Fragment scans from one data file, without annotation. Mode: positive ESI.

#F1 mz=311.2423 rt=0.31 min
| M/Z | Abundance |
| :-: | :-: |
| 107.049 | 641 |
| 107.051 | 326 |
| 114.091 | 548 |
| 128.049 | 385 |
| 137.135 | 296 |
| 177.119 | 322 |
| 181.088 | 419 |
| 285.131 | 312 |
| 296.117 | 542 |
| 296.122 | 1000 |
| 296.125 | 332 |
| 297.127 | 322 |
| 297.129 | 788 |
| 297.132 | 352 |

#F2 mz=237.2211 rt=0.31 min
| M/Z | Abundance |
| :-: | :-: |
| 95.087 | 123 |
| 95.088 | 175 |
| 97.066 | 83 |
| 97.102 | 122 |
| 107.085 | 133 |
| 107.087 | 226 |
| 111.083 | 256 |
| 123.126 | 85 |
| 125.061 | 136 |
| 139.113 | 95 |
| 141.130 | 159 |
| 195.179 | 101 |
| 219.210 | 130 |
| 237.223 | 1000 |

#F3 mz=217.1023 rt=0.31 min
| M/Z | Abundance |
| :-: | :-: |
| 115.006 | 137 |
| 122.956 | 257 |
| 144.104 | 398 |
| 149.046 | 310 |
| 155.074 | 717 |
| 158.977 | 243 |
| 171.977 | 208 |
| 174.055 | 173 |
| 180.950 | 243 |
| 181.959 | 345 |
| 217.105 | 1000 |

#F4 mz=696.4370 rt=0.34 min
| M/Z | Abundance |
| :-: | :-: |
| 111.073 | 202 |
| 133.087 | 484 |
| 133.089 | 330 |
| 164.920 | 181 |
| 309.197 | 217 |
| 387.226 | 173 |
| 569.042 | 159 |
| 578.695 | 289 |
| 679.416 | 323 |
| 679.429 | 171 |
| 696.430 | 248 |
| 696.438 | 453 |
| 696.443 | 1000 |
| 696.447 | 757 |

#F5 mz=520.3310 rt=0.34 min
| M/Z | Abundance |
| :-: | :-: |
| 102.068 | 193 |
| 133.087 | 141 |
| 135.082 | 166 |
| 135.104 | 161 |
| 177.110 | 161 |
| 211.022 | 145 |
| 422.061 | 161 |
| 503.307 | 394 |
| 503.310 | 463 |
| 503.314 | 396 |
| 504.303 | 191 |
| 520.331 | 482 |
| 520.334 | 1000 |
| 520.338 | 241 |

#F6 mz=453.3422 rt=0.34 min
| M/Z | Abundance |
| :-: | :-: |
| 97.084 | 162 |
| 113.107 | 134 |
| 113.109 | 180 |
| 113.110 | 185 |
| 114.092 | 186 |
| 114.094 | 888 |
| 114.096 | 136 |
| 209.162 | 157 |
| 228.165 | 148 |
| 435.328 | 217 |
| 435.331 | 169 |
| 453.341 | 248 |
| 453.345 | 1000 |
| 453.348 | 643 |

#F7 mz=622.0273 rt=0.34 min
| M/Z | Abundance |
| :-: | :-: |
| 103.989 | 14 |
| 105.986 | 18 |
| 108.984 | 12 |
| 125.992 | 17 |
| 127.992 | 18 |
| 167.941 | 18 |
| 180.978 | 12 |
| 228.920 | 14 |
| 420.792 | 13 |
| 526.604 | 19 |
| 528.760 | 12 |
| 622.027 | 375 |
| 622.031 | 640 |
| 622.035 | 1000 |

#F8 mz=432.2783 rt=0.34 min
| M/Z | Abundance |
| :-: | :-: |
| 133.087 | 237 |
| 133.091 | 262 |
| 135.094 | 304 |
| 177.108 | 247 |
| 177.113 | 333 |
| 272.798 | 230 |
| 309.191 | 277 |
| 309.194 | 227 |
| 415.248 | 286 |
| 415.251 | 323 |
| 415.255 | 892 |
| 415.258 | 1000 |
| 416.257 | 242 |
| 432.280 | 645 |

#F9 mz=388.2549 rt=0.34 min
| M/Z | Abundance |
| :-: | :-: |
| 133.085 | 273 |
| 177.115 | 474 |
| 177.117 | 763 |
| 178.117 | 265 |
| 221.142 | 522 |
| 239.150 | 352 |
| 270.797 | 312 |
| 328.951 | 368 |
| 329.002 | 285 |
| 371.231 | 557 |
| 371.234 | 1000 |
| 371.243 | 411 |
| 372.227 | 261 |
| 372.230 | 249 |

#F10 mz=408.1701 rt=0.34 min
| M/Z | Abundance |
| :-: | :-: |
| 121.050 | 275 |
| 121.052 | 1000 |
| 139.063 | 332 |
| 151.061 | 559 |
| 151.063 | 583 |
| 164.922 | 259 |
| 169.073 | 292 |
| 181.071 | 480 |
| 181.074 | 403 |
| 211.084 | 375 |
| 211.086 | 403 |
| 222.913 | 182 |
| 241.097 | 551 |
| 318.133 | 245 |

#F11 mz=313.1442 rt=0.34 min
| M/Z | Abundance |
| :-: | :-: |
| 115.055 | 193 |
| 121.101 | 161 |
| 128.053 | 188 |
| 158.090 | 151 |
| 172.091 | 172 |
| 280.092 | 169 |
| 296.120 | 354 |
| 296.122 | 221 |
| 296.128 | 146 |
| 297.124 | 180 |
| 297.129 | 312 |
| 297.132 | 349 |
| 297.137 | 164 |
| 313.147 | 1000 |

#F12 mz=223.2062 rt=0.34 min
| M/Z | Abundance |
| :-: | :-: |
| 95.051 | 60 |
| 95.085 | 71 |
| 97.101 | 74 |
| 107.089 | 45 |
| 124.087 | 60 |
| 125.098 | 217 |
| 153.130 | 56 |
| 154.131 | 44 |
| 168.150 | 63 |
| 179.184 | 45 |
| 181.163 | 42 |
| 195.173 | 50 |
| 223.205 | 262 |
| 223.208 | 1000 |

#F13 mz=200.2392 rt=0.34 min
| M/Z | Abundance |
| :-: | :-: |
| 116.144 | 90 |
| 116.146 | 86 |
| 116.147 | 24 |
| 117.151 | 40 |
| 200.236 | 163 |
| 200.238 | 431 |
| 200.241 | 1000 |
| 200.243 | 495 |

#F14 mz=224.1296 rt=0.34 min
| M/Z | Abundance |
| :-: | :-: |
| 104.060 | 138 |
| 109.065 | 224 |
| 119.050 | 296 |
| 120.058 | 224 |
| 120.061 | 133 |
| 121.064 | 354 |
| 121.066 | 351 |
| 121.069 | 185 |
| 151.076 | 168 |
| 165.054 | 124 |
| 165.056 | 550 |
| 165.058 | 168 |
| 224.130 | 315 |
| 224.132 | 1000 |

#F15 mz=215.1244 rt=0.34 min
| M/Z | Abundance |
| :-: | :-: |
| 115.055 | 187 |
| 118.068 | 303 |
| 118.921 | 361 |
| 128.049 | 274 |
| 154.992 | 216 |
| 155.076 | 232 |
| 173.085 | 519 |
| 177.963 | 369 |
| 182.121 | 237 |
| 186.058 | 398 |
| 188.092 | 141 |
| 196.052 | 403 |
| 215.125 | 1000 |
| 215.128 | 759 |

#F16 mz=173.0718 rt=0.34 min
| M/Z | Abundance |
| :-: | :-: |
| 101.041 | 153 |
| 102.047 | 179 |
| 103.057 | 119 |
| 128.047 | 180 |
| 128.049 | 102 |
| 128.051 | 379 |
| 129.060 | 338 |
| 130.067 | 141 |
| 131.069 | 91 |
| 146.063 | 114 |
| 146.064 | 101 |
| 173.071 | 292 |
| 173.073 | 495 |
| 173.075 | 1000 |

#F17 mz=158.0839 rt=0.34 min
| M/Z | Abundance |
| :-: | :-: |
| 103.055 | 409 |
| 114.048 | 257 |
| 115.051 | 255 |
| 115.055 | 415 |
| 116.052 | 215 |
| 117.059 | 143 |
| 118.068 | 337 |
| 128.049 | 161 |
| 130.065 | 330 |
| 130.069 | 667 |
| 141.049 | 128 |
| 142.068 | 203 |
| 143.061 | 153 |
| 158.086 | 1000 |

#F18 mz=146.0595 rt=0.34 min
| M/Z | Abundance |
| :-: | :-: |
| 101.039 | 136 |
| 101.041 | 144 |
| 101.042 | 153 |
| 102.034 | 153 |
| 117.057 | 203 |
| 117.059 | 138 |
| 117.060 | 151 |
| 128.049 | 418 |
| 128.051 | 1000 |
| 128.053 | 928 |
| 128.055 | 180 |
| 146.059 | 174 |
| 146.061 | 173 |
| 146.063 | 599 |

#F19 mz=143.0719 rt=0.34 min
| M/Z | Abundance |
| :-: | :-: |
| 115.053 | 199 |
| 115.055 | 528 |
| 115.057 | 1000 |
| 115.062 | 408 |
| 116.066 | 220 |
| 126.051 | 302 |
| 126.052 | 216 |
| 143.070 | 316 |
| 143.076 | 950 |

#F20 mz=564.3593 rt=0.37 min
| M/Z | Abundance |
| :-: | :-: |
| 133.085 | 360 |
| 133.089 | 310 |
| 178.121 | 245 |
| 294.189 | 243 |
| 405.758 | 262 |
| 547.332 | 264 |
| 547.336 | 643 |
| 547.340 | 329 |
| 548.338 | 412 |
| 548.342 | 307 |
| 564.354 | 243 |
| 564.358 | 1000 |
| 564.362 | 407 |
| 564.366 | 660 |

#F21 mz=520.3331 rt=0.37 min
| M/Z | Abundance |
| :-: | :-: |
| 133.087 | 541 |
| 138.032 | 400 |
| 177.113 | 436 |
| 340.716 | 386 |
| 421.860 | 436 |
| 503.300 | 532 |
| 503.303 | 427 |
| 503.307 | 1000 |
| 503.310 | 636 |
| 503.317 | 382 |
| 520.327 | 446 |
| 520.331 | 464 |
| 520.334 | 609 |
| 520.338 | 823 |

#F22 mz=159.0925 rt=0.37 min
| M/Z | Abundance |
| :-: | :-: |
| 103.057 | 155 |
| 103.058 | 170 |
| 115.053 | 254 |
| 115.055 | 1000 |
| 115.057 | 363 |
| 115.058 | 290 |
| 116.052 | 160 |
| 117.060 | 178 |
| 130.065 | 292 |
| 130.067 | 559 |
| 141.060 | 170 |
| 143.076 | 189 |
| 159.093 | 695 |
| 159.095 | 515 |

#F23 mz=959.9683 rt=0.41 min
| M/Z | Abundance |
| :-: | :-: |
| 702.612 | 182 |
| 736.586 | 155 |
| 842.573 | 137 |
| 863.638 | 129 |
| 880.555 | 147 |
| 895.634 | 179 |
| 896.537 | 129 |
| 898.606 | 174 |
| 901.517 | 129 |
| 959.956 | 629 |
| 959.961 | 300 |
| 959.966 | 755 |
| 959.971 | 1000 |
| 959.975 | 376 |

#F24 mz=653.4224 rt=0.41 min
| M/Z | Abundance |
| :-: | :-: |
| 133.087 | 696 |
| 133.091 | 567 |
| 134.090 | 340 |
| 281.193 | 402 |
| 441.273 | 299 |
| 621.211 | 407 |
| 635.384 | 247 |
| 635.396 | 309 |
| 636.392 | 160 |
| 649.418 | 345 |
| 649.740 | 443 |
| 649.744 | 469 |
| 651.353 | 237 |
| 653.415 | 1000 |

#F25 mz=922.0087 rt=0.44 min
| M/Z | Abundance |
| :-: | :-: |
| 175.993 | 55 |
| 545.032 | 9 |
| 800.560 | 53 |
| 817.704 | 37 |
| 833.793 | 23 |
| 840.720 | 23 |
| 900.663 | 24 |
| 922.006 | 430 |
| 922.016 | 1000 |

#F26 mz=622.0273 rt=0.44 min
| M/Z | Abundance |
| :-: | :-: |
| 164.962 | 30 |
| 248.923 | 20 |
| 374.025 | 27 |
| 474.735 | 23 |
| 491.732 | 27 |
| 550.750 | 12 |
| 560.835 | 12 |
| 577.756 | 8 |
| 622.027 | 202 |
| 622.031 | 1000 |
| 622.035 | 320 |

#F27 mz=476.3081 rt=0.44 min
| M/Z | Abundance |
| :-: | :-: |
| 134.095 | 304 |
| 147.101 | 381 |
| 207.035 | 267 |
| 356.900 | 283 |
| 357.020 | 283 |
| 378.934 | 405 |
| 409.111 | 376 |
| 416.963 | 292 |
| 429.957 | 267 |
| 459.272 | 344 |
| 459.279 | 393 |
| 459.283 | 721 |
| 459.286 | 1000 |
| 460.296 | 287 |

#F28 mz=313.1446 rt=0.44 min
| M/Z | Abundance |
| :-: | :-: |
| 131.069 | 62 |
| 154.069 | 73 |
| 157.082 | 60 |
| 159.083 | 62 |
| 178.071 | 76 |
| 182.087 | 75 |
| 284.118 | 85 |
| 296.120 | 61 |
| 296.125 | 118 |
| 297.124 | 138 |
| 297.129 | 109 |
| 297.132 | 120 |
| 313.144 | 206 |
| 313.147 | 1000 |

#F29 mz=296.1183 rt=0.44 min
| M/Z | Abundance |
| :-: | :-: |
| 98.977 | 89 |
| 109.101 | 83 |
| 124.953 | 88 |
| 130.887 | 82 |
| 156.890 | 101 |
| 202.947 | 129 |
| 235.033 | 80 |
| 253.021 | 107 |
| 256.907 | 97 |
| 256.967 | 84 |
| 278.038 | 80 |
| 296.117 | 272 |
| 296.120 | 1000 |
| 296.122 | 375 |

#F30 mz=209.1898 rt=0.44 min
| M/Z | Abundance |
| :-: | :-: |
| 97.063 | 160 |
| 97.066 | 155 |
| 97.068 | 120 |
| 107.089 | 105 |
| 111.083 | 940 |
| 111.084 | 246 |
| 121.101 | 117 |
| 127.126 | 129 |
| 139.113 | 126 |
| 139.115 | 153 |
| 149.132 | 105 |
| 209.189 | 291 |
| 209.192 | 377 |
| 209.194 | 1000 |

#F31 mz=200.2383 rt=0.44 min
| M/Z | Abundance |
| :-: | :-: |
| 116.144 | 177 |
| 116.147 | 94 |
| 200.238 | 750 |
| 200.241 | 1000 |

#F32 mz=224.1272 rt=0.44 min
| M/Z | Abundance |
| :-: | :-: |
| 102.047 | 286 |
| 103.054 | 314 |
| 111.083 | 258 |
| 113.026 | 456 |
| 119.052 | 270 |
| 120.054 | 286 |
| 121.064 | 355 |
| 121.104 | 476 |
| 135.082 | 355 |
| 136.051 | 379 |
| 165.054 | 1000 |
| 165.056 | 355 |
| 165.060 | 298 |
| 194.116 | 266 |

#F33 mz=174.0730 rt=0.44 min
| M/Z | Abundance |
| :-: | :-: |
| 101.039 | 361 |
| 102.034 | 182 |
| 102.047 | 700 |
| 102.052 | 189 |
| 103.055 | 547 |
| 120.942 | 185 |
| 128.051 | 1000 |
| 129.060 | 183 |
| 130.067 | 530 |
| 138.951 | 225 |
| 145.079 | 460 |
| 146.061 | 277 |
| 156.965 | 370 |
| 174.074 | 671 |

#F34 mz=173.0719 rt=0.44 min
| M/Z | Abundance |
| :-: | :-: |
| 101.041 | 176 |
| 102.049 | 237 |
| 103.055 | 271 |
| 104.059 | 71 |
| 116.052 | 101 |
| 117.059 | 172 |
| 128.051 | 539 |
| 129.060 | 156 |
| 130.067 | 169 |
| 145.079 | 95 |
| 146.061 | 347 |
| 146.064 | 252 |
| 155.063 | 128 |
| 173.073 | 1000 |

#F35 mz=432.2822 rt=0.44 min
| M/Z | Abundance |
| :-: | :-: |
| 104.996 | 413 |
| 143.081 | 527 |
| 192.997 | 424 |
| 193.022 | 505 |
| 214.891 | 451 |
| 242.950 | 668 |
| 259.853 | 609 |
| 346.825 | 457 |
| 350.907 | 663 |
| 365.115 | 408 |
| 402.838 | 446 |
| 415.258 | 962 |
| 432.277 | 1000 |
| 432.280 | 435 |

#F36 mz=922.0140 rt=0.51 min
| M/Z | Abundance |
| :-: | :-: |
| 149.950 | 56 |
| 250.919 | 73 |
| 563.938 | 59 |
| 783.470 | 76 |
| 794.531 | 49 |
| 822.551 | 49 |
| 825.686 | 70 |
| 902.533 | 64 |
| 922.002 | 278 |
| 922.006 | 1000 |
| 922.011 | 447 |
| 922.016 | 519 |
| 922.021 | 832 |
| 922.026 | 308 |

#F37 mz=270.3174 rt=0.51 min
| M/Z | Abundance |
| :-: | :-: |
| 102.125 | 80 |
| 103.134 | 58 |
| 141.130 | 68 |
| 169.164 | 62 |
| 270.317 | 1000 |

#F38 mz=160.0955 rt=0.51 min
| M/Z | Abundance |
| :-: | :-: |
| 104.062 | 95 |
| 115.053 | 194 |
| 115.055 | 987 |
| 115.057 | 1000 |
| 116.061 | 137 |
| 130.065 | 152 |
| 130.067 | 178 |
| 130.069 | 275 |
| 132.081 | 110 |
| 143.074 | 192 |
| 143.076 | 252 |
| 143.078 | 130 |
| 157.080 | 99 |
| 158.086 | 188 |

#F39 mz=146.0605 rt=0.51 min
| M/Z | Abundance |
| :-: | :-: |
| 101.041 | 341 |
| 102.036 | 94 |
| 105.036 | 109 |
| 116.054 | 159 |
| 117.059 | 346 |
| 118.068 | 123 |
| 128.051 | 1000 |
| 129.045 | 63 |
| 129.054 | 130 |
| 146.063 | 560 |

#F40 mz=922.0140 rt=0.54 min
| M/Z | Abundance |
| :-: | :-: |
| 138.977 | 55 |
| 140.069 | 45 |
| 186.079 | 59 |
| 453.957 | 48 |
| 579.722 | 47 |
| 739.681 | 48 |
| 768.512 | 40 |
| 789.408 | 43 |
| 922.002 | 160 |
| 922.006 | 412 |
| 922.011 | 1000 |
| 922.016 | 422 |
| 922.021 | 353 |
| 922.026 | 227 |

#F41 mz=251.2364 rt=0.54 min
| M/Z | Abundance |
| :-: | :-: |
| 107.089 | 156 |
| 119.093 | 46 |
| 125.096 | 831 |
| 125.098 | 459 |
| 181.163 | 85 |
| 251.237 | 233 |
| 251.239 | 1000 |

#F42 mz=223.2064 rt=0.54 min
| M/Z | Abundance |
| :-: | :-: |
| 95.085 | 103 |
| 95.088 | 113 |
| 97.065 | 109 |
| 107.085 | 136 |
| 109.065 | 81 |
| 109.101 | 87 |
| 125.096 | 129 |
| 149.132 | 74 |
| 153.126 | 119 |
| 153.128 | 208 |
| 165.169 | 69 |
| 167.147 | 80 |
| 223.208 | 639 |
| 223.210 | 1000 |

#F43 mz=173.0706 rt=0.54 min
| M/Z | Abundance |
| :-: | :-: |
| 95.051 | 155 |
| 101.041 | 241 |
| 102.047 | 133 |
| 103.055 | 448 |
| 117.059 | 261 |
| 117.060 | 140 |
| 118.068 | 158 |
| 127.046 | 135 |
| 128.051 | 316 |
| 128.053 | 231 |
| 129.058 | 218 |
| 146.063 | 414 |
| 146.064 | 188 |
| 173.073 | 1000 |

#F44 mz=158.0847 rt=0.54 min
| M/Z | Abundance |
| :-: | :-: |
| 103.055 | 165 |
| 103.057 | 142 |
| 115.055 | 258 |
| 115.057 | 198 |
| 130.065 | 312 |
| 130.067 | 444 |
| 130.072 | 97 |
| 131.064 | 97 |
| 140.050 | 90 |
| 143.053 | 88 |
| 143.074 | 226 |
| 158.084 | 356 |
| 158.086 | 1000 |
| 158.088 | 574 |

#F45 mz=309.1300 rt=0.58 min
| M/Z | Abundance |
| :-: | :-: |
| 98.975 | 367 |
| 98.977 | 593 |
| 102.948 | 197 |
| 114.919 | 207 |
| 150.917 | 202 |
| 153.011 | 221 |
| 188.923 | 402 |
| 206.887 | 218 |
| 208.954 | 250 |
| 223.045 | 202 |
| 228.934 | 311 |
| 239.020 | 290 |
| 309.130 | 705 |
| 309.133 | 1000 |

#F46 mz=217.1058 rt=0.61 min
| M/Z | Abundance |
| :-: | :-: |
| 113.967 | 82 |
| 114.946 | 83 |
| 114.948 | 115 |
| 114.950 | 167 |
| 115.962 | 129 |
| 119.087 | 167 |
| 126.973 | 134 |
| 131.975 | 212 |
| 133.931 | 95 |
| 135.935 | 110 |
| 147.117 | 172 |
| 155.072 | 58 |
| 217.107 | 1000 |
| 217.109 | 603 |

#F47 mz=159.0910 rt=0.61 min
| M/Z | Abundance |
| :-: | :-: |
| 103.055 | 477 |
| 114.050 | 322 |
| 115.057 | 890 |
| 116.052 | 188 |
| 116.059 | 166 |
| 117.059 | 201 |
| 130.065 | 684 |
| 130.069 | 596 |
| 140.054 | 234 |
| 141.058 | 198 |
| 142.070 | 416 |
| 143.076 | 390 |
| 157.080 | 298 |
| 159.093 | 1000 |

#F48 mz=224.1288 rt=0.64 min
| M/Z | Abundance |
| :-: | :-: |
| 95.088 | 651 |
| 107.085 | 835 |
| 111.081 | 917 |
| 121.102 | 688 |
| 123.014 | 1000 |
| 123.116 | 862 |
| 139.078 | 651 |
| 141.057 | 697 |
| 153.058 | 523 |
| 153.074 | 532 |
| 156.038 | 514 |
| 165.056 | 578 |
| 195.102 | 615 |
| 209.134 | 670 |

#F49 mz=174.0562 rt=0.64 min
| M/Z | Abundance |
| :-: | :-: |
| 101.037 | 308 |
| 101.041 | 829 |
| 101.063 | 298 |
| 103.007 | 263 |
| 103.041 | 225 |
| 103.057 | 251 |
| 128.051 | 1000 |
| 128.053 | 400 |
| 128.060 | 257 |
| 129.056 | 251 |
| 129.060 | 647 |
| 146.063 | 387 |
| 146.066 | 336 |
| 174.057 | 632 |

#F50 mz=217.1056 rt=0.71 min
| M/Z | Abundance |
| :-: | :-: |
| 114.984 | 140 |
| 115.980 | 152 |
| 138.951 | 109 |
| 138.970 | 105 |
| 138.972 | 111 |
| 141.961 | 109 |
| 155.074 | 116 |
| 156.963 | 101 |
| 174.949 | 138 |
| 215.040 | 100 |
| 217.105 | 241 |
| 217.107 | 1000 |
| 217.109 | 594 |

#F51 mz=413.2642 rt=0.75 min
| M/Z | Abundance |
| :-: | :-: |
| 114.951 | 40 |
| 329.335 | 260 |
| 332.321 | 292 |
| 413.260 | 608 |
| 413.264 | 204 |
| 413.270 | 1000 |

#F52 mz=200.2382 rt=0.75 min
| M/Z | Abundance |
| :-: | :-: |
| 108.042 | 125 |
| 116.146 | 203 |
| 200.238 | 448 |
| 200.241 | 1000 |

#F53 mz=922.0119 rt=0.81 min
| M/Z | Abundance |
| :-: | :-: |
| 769.598 | 72 |
| 784.518 | 87 |
| 788.676 | 62 |
| 841.610 | 100 |
| 860.492 | 75 |
| 922.016 | 1000 |
| 922.026 | 685 |

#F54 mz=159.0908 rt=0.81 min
| M/Z | Abundance |
| :-: | :-: |
| 103.057 | 923 |
| 104.051 | 432 |
| 105.057 | 397 |
| 113.040 | 419 |
| 114.033 | 255 |
| 115.057 | 1000 |
| 115.070 | 300 |
| 116.067 | 294 |
| 130.067 | 507 |
| 131.060 | 294 |
| 140.050 | 497 |
| 142.057 | 258 |
| 143.076 | 478 |
| 144.077 | 245 |

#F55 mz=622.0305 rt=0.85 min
| M/Z | Abundance |
| :-: | :-: |
| 107.970 | 41 |
| 125.994 | 46 |
| 144.007 | 38 |
| 160.966 | 48 |
| 164.920 | 38 |
| 185.987 | 39 |
| 284.873 | 37 |
| 526.712 | 46 |
| 533.881 | 42 |
| 543.708 | 41 |
| 614.726 | 47 |
| 622.027 | 352 |
| 622.031 | 1000 |
| 622.035 | 579 |

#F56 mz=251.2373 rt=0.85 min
| M/Z | Abundance |
| :-: | :-: |
| 95.088 | 287 |
| 95.090 | 318 |
| 105.072 | 132 |
| 109.067 | 213 |
| 109.103 | 270 |
| 125.105 | 341 |
| 126.099 | 307 |
| 139.057 | 155 |
| 251.234 | 318 |
| 251.239 | 1000 |

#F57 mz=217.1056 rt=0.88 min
| M/Z | Abundance |
| :-: | :-: |
| 97.970 | 206 |
| 117.934 | 355 |
| 133.927 | 132 |
| 133.929 | 404 |
| 134.946 | 77 |
| 138.968 | 213 |
| 140.961 | 213 |
| 152.956 | 300 |
| 156.963 | 118 |
| 176.071 | 289 |
| 199.082 | 181 |
| 217.105 | 153 |
| 217.107 | 1000 |
| 217.109 | 428 |

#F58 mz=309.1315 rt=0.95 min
| M/Z | Abundance |
| :-: | :-: |
| 102.951 | 99 |
| 112.927 | 150 |
| 112.991 | 85 |
| 114.921 | 101 |
| 136.012 | 121 |
| 150.917 | 161 |
| 188.920 | 150 |
| 221.050 | 97 |
| 227.976 | 128 |
| 246.949 | 118 |
| 286.874 | 120 |
| 309.130 | 275 |
| 309.133 | 1000 |
| 309.135 | 304 |

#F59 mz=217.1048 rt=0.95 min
| M/Z | Abundance |
| :-: | :-: |
| 106.074 | 216 |
| 114.936 | 186 |
| 121.029 | 228 |
| 130.074 | 207 |
| 133.927 | 210 |
| 134.944 | 183 |
| 139.953 | 111 |
| 159.051 | 33 |
| 174.982 | 189 |
| 181.991 | 162 |
| 217.105 | 907 |
| 217.107 | 1000 |

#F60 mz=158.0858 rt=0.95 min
| M/Z | Abundance |
| :-: | :-: |
| 103.054 | 318 |
| 103.055 | 465 |
| 104.052 | 439 |
| 115.055 | 569 |
| 115.057 | 1000 |
| 130.065 | 278 |
| 130.067 | 499 |
| 140.052 | 311 |
| 143.074 | 373 |
| 143.076 | 234 |
| 158.082 | 195 |
| 158.084 | 232 |
| 158.086 | 605 |
| 158.088 | 560 |

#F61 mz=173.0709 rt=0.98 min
| M/Z | Abundance |
| :-: | :-: |
| 102.047 | 524 |
| 102.049 | 449 |
| 117.059 | 415 |
| 128.053 | 568 |
| 128.055 | 493 |
| 145.079 | 344 |
| 146.057 | 405 |
| 146.064 | 1000 |
| 153.070 | 279 |
| 156.048 | 286 |
| 156.072 | 313 |
| 173.071 | 544 |
| 173.073 | 742 |
| 173.075 | 888 |

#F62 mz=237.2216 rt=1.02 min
| M/Z | Abundance |
| :-: | :-: |
| 95.088 | 258 |
| 111.083 | 526 |
| 121.099 | 47 |
| 237.223 | 1000 |

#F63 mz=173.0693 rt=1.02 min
| M/Z | Abundance |
| :-: | :-: |
| 102.049 | 106 |
| 115.057 | 149 |
| 117.059 | 161 |
| 118.068 | 64 |
| 128.049 | 526 |
| 128.062 | 181 |
| 129.069 | 52 |
| 130.049 | 48 |
| 130.065 | 122 |
| 138.964 | 159 |
| 145.079 | 185 |
| 146.063 | 179 |
| 173.073 | 1000 |

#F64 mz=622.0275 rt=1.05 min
| M/Z | Abundance |
| :-: | :-: |
| 469.786 | 45 |
| 486.726 | 42 |
| 503.828 | 43 |
| 522.684 | 58 |
| 539.758 | 43 |
| 540.771 | 66 |
| 562.723 | 62 |
| 564.704 | 72 |
| 587.789 | 45 |
| 590.670 | 68 |
| 622.023 | 339 |
| 622.027 | 658 |
| 622.031 | 490 |
| 622.035 | 1000 |

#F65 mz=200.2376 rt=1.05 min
| M/Z | Abundance |
| :-: | :-: |
| 116.084 | 38 |
| 116.146 | 91 |
| 200.238 | 1000 |
| 200.241 | 307 |

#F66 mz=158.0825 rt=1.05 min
| M/Z | Abundance |
| :-: | :-: |
| 103.054 | 226 |
| 103.055 | 162 |
| 103.057 | 317 |
| 115.053 | 157 |
| 115.055 | 478 |
| 115.057 | 437 |
| 116.050 | 145 |
| 118.066 | 217 |
| 130.065 | 242 |
| 130.067 | 1000 |
| 130.069 | 342 |
| 143.076 | 147 |
| 158.084 | 731 |
| 158.086 | 404 |

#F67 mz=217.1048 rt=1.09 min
| M/Z | Abundance |
| :-: | :-: |
| 133.923 | 234 |
| 139.950 | 137 |
| 140.970 | 150 |
| 158.932 | 150 |
| 181.985 | 90 |
| 217.107 | 1000 |

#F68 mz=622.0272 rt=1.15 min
| M/Z | Abundance |
| :-: | :-: |
| 103.006 | 87 |
| 126.966 | 72 |
| 438.727 | 88 |
| 519.754 | 112 |
| 565.737 | 72 |
| 574.733 | 64 |
| 581.729 | 111 |
| 582.724 | 64 |
| 585.730 | 94 |
| 601.760 | 72 |
| 622.023 | 268 |
| 622.027 | 1000 |
| 622.031 | 533 |
| 622.035 | 217 |

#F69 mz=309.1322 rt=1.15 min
| M/Z | Abundance |
| :-: | :-: |
| 97.032 | 73 |
| 102.973 | 68 |
| 132.888 | 66 |
| 139.933 | 98 |
| 148.924 | 78 |
| 177.094 | 70 |
| 178.924 | 94 |
| 184.949 | 76 |
| 227.001 | 68 |
| 228.936 | 168 |
| 250.951 | 70 |
| 262.932 | 75 |
| 309.133 | 1000 |
| 309.135 | 535 |

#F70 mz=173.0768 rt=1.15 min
| M/Z | Abundance |
| :-: | :-: |
| 101.039 | 355 |
| 102.050 | 296 |
| 117.062 | 231 |
| 130.047 | 204 |
| 131.934 | 296 |
| 146.061 | 1000 |
| 146.064 | 365 |
| 173.075 | 462 |
| 173.079 | 376 |

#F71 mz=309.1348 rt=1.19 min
| M/Z | Abundance |
| :-: | :-: |
| 98.977 | 223 |
| 114.965 | 183 |
| 116.988 | 376 |
| 136.924 | 262 |
| 143.002 | 272 |
| 155.006 | 178 |
| 177.066 | 178 |
| 208.956 | 262 |
| 228.932 | 515 |
| 248.810 | 703 |
| 250.809 | 376 |
| 272.942 | 233 |
| 309.135 | 1000 |
| 309.138 | 624 |

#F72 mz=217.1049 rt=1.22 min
| M/Z | Abundance |
| :-: | :-: |
| 120.908 | 203 |
| 131.002 | 146 |
| 133.929 | 285 |
| 134.929 | 230 |
| 134.931 | 127 |
| 156.965 | 95 |
| 174.974 | 228 |
| 175.998 | 192 |
| 217.102 | 154 |
| 217.107 | 1000 |

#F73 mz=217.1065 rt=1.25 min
| M/Z | Abundance |
| :-: | :-: |
| 101.072 | 275 |
| 129.083 | 127 |
| 131.002 | 224 |
| 134.946 | 27 |
| 138.951 | 73 |
| 139.953 | 375 |
| 156.963 | 202 |
| 157.959 | 172 |
| 159.959 | 164 |
| 181.987 | 197 |
| 217.107 | 1000 |
| 217.109 | 385 |

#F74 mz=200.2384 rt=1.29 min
| M/Z | Abundance |
| :-: | :-: |
| 116.144 | 108 |
| 116.146 | 82 |
| 200.238 | 452 |
| 200.241 | 1000 |

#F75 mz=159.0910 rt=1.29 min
| M/Z | Abundance |
| :-: | :-: |
| 103.055 | 282 |
| 104.051 | 100 |
| 106.067 | 102 |
| 114.050 | 195 |
| 115.055 | 546 |
| 116.059 | 206 |
| 118.063 | 92 |
| 130.067 | 1000 |
| 131.062 | 108 |
| 131.075 | 111 |
| 140.049 | 110 |
| 142.066 | 196 |
| 143.062 | 90 |
| 159.095 | 485 |

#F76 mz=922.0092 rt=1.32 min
| M/Z | Abundance |
| :-: | :-: |
| 765.759 | 83 |
| 801.455 | 57 |
| 822.701 | 26 |
| 823.422 | 52 |
| 846.563 | 11 |
| 854.680 | 40 |
| 865.678 | 13 |
| 922.002 | 318 |
| 922.006 | 584 |
| 922.011 | 378 |
| 922.016 | 385 |
| 922.021 | 1000 |

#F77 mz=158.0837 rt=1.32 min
| M/Z | Abundance |
| :-: | :-: |
| 103.055 | 440 |
| 103.057 | 545 |
| 106.064 | 350 |
| 113.042 | 409 |
| 115.055 | 706 |
| 115.057 | 793 |
| 116.052 | 289 |
| 116.064 | 466 |
| 130.067 | 271 |
| 130.069 | 419 |
| 130.071 | 368 |
| 143.076 | 302 |
| 158.084 | 690 |
| 158.086 | 1000 |

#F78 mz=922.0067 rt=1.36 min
| M/Z | Abundance |
| :-: | :-: |
| 320.918 | 87 |
| 644.643 | 56 |
| 654.518 | 83 |
| 726.584 | 90 |
| 747.576 | 84 |
| 789.621 | 65 |
| 798.666 | 46 |
| 800.408 | 61 |
| 846.554 | 46 |
| 850.702 | 106 |
| 922.002 | 232 |
| 922.006 | 474 |
| 922.011 | 460 |
| 922.016 | 1000 |

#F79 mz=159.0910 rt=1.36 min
| M/Z | Abundance |
| :-: | :-: |
| 103.055 | 213 |
| 104.049 | 319 |
| 115.055 | 971 |
| 116.059 | 176 |
| 116.064 | 209 |
| 126.045 | 174 |
| 128.049 | 174 |
| 130.065 | 466 |
| 130.069 | 1000 |
| 132.070 | 171 |
| 132.079 | 209 |
| 140.049 | 224 |
| 141.060 | 182 |
| 159.093 | 664 |

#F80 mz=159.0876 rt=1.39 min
| M/Z | Abundance |
| :-: | :-: |
| 103.054 | 895 |
| 104.051 | 276 |
| 106.066 | 262 |
| 114.048 | 623 |
| 115.055 | 1000 |
| 116.064 | 276 |
| 117.057 | 287 |
| 117.060 | 329 |
| 118.071 | 294 |
| 130.069 | 857 |
| 131.071 | 496 |
| 133.089 | 290 |
| 142.066 | 731 |
| 143.076 | 626 |

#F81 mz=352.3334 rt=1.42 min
| M/Z | Abundance |
| :-: | :-: |
| 97.102 | 572 |
| 99.063 | 581 |
| 101.058 | 332 |
| 115.094 | 280 |
| 127.096 | 310 |
| 127.098 | 310 |
| 143.129 | 363 |
| 242.244 | 502 |
| 259.247 | 292 |
| 311.318 | 1000 |
| 311.320 | 489 |
| 311.326 | 319 |
| 312.311 | 406 |
| 330.331 | 319 |

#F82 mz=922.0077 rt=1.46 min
| M/Z | Abundance |
| :-: | :-: |
| 783.629 | 29 |
| 789.741 | 39 |
| 800.542 | 35 |
| 801.620 | 49 |
| 807.663 | 86 |
| 809.748 | 62 |
| 820.400 | 81 |
| 843.440 | 14 |
| 922.011 | 1000 |

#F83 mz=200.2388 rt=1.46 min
| M/Z | Abundance |
| :-: | :-: |
| 116.105 | 19 |
| 116.144 | 117 |
| 200.238 | 405 |
| 200.241 | 1000 |

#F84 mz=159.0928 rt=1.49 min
| M/Z | Abundance |
| :-: | :-: |
| 103.055 | 196 |
| 103.058 | 163 |
| 113.042 | 180 |
| 114.043 | 128 |
| 114.047 | 206 |
| 115.057 | 1000 |
| 117.060 | 157 |
| 130.067 | 244 |
| 130.069 | 337 |
| 141.064 | 217 |
| 142.068 | 160 |
| 143.074 | 138 |
| 159.093 | 827 |
| 159.095 | 677 |

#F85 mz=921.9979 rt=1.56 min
| M/Z | Abundance |
| :-: | :-: |
| 760.673 | 104 |
| 800.408 | 100 |
| 829.591 | 69 |
| 848.648 | 143 |
| 855.636 | 99 |
| 855.733 | 53 |
| 863.508 | 83 |
| 879.519 | 62 |
| 919.561 | 60 |
| 921.992 | 180 |
| 921.997 | 402 |
| 922.002 | 521 |
| 922.006 | 1000 |
| 922.011 | 749 |

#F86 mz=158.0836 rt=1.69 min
| M/Z | Abundance |
| :-: | :-: |
| 99.027 | 238 |
| 102.049 | 301 |
| 114.033 | 276 |
| 114.045 | 263 |
| 115.045 | 236 |
| 115.055 | 1000 |
| 115.057 | 574 |
| 115.060 | 479 |
| 117.059 | 231 |
| 130.067 | 301 |
| 140.050 | 521 |
| 142.066 | 408 |
| 158.084 | 892 |
| 158.086 | 506 |

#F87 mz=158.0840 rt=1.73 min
| M/Z | Abundance |
| :-: | :-: |
| 113.042 | 343 |
| 115.055 | 259 |
| 115.057 | 1000 |
| 115.058 | 456 |
| 116.067 | 262 |
| 130.065 | 308 |
| 130.067 | 349 |
| 130.069 | 270 |
| 142.066 | 584 |
| 143.076 | 256 |
| 158.080 | 279 |
| 158.084 | 317 |
| 158.086 | 881 |
| 158.088 | 582 |

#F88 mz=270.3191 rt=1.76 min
| M/Z | Abundance |
| :-: | :-: |
| 186.222 | 128 |
| 190.021 | 57 |
| 270.317 | 1000 |
| 270.319 | 833 |
| 270.322 | 368 |

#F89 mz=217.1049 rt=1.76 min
| M/Z | Abundance |
| :-: | :-: |
| 131.002 | 61 |
| 135.928 | 69 |
| 138.955 | 383 |
| 140.959 | 189 |
| 150.919 | 200 |
| 156.963 | 122 |
| 217.102 | 350 |
| 217.107 | 1000 |

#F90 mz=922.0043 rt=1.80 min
| M/Z | Abundance |
| :-: | :-: |
| 308.122 | 121 |
| 733.685 | 187 |
| 743.541 | 138 |
| 760.585 | 175 |
| 764.622 | 105 |
| 781.640 | 99 |
| 820.554 | 89 |
| 840.606 | 125 |
| 846.586 | 68 |
| 860.511 | 111 |
| 922.002 | 1000 |
| 922.006 | 329 |
| 922.011 | 827 |
| 922.016 | 442 |

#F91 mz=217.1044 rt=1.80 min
| M/Z | Abundance |
| :-: | :-: |
| 116.934 | 133 |
| 131.004 | 103 |
| 138.951 | 82 |
| 156.967 | 119 |
| 174.976 | 156 |
| 217.105 | 140 |
| 217.107 | 1000 |

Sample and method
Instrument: timsTOF fleX
This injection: method: timsTOF fleX; run type: blank
Data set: TIMSCONVERT Raw Data LC-TIMS-MS/MS MALDI-TIMS-qTOF-DD MAALDI-TIMS-qTOF-IMS
Accession: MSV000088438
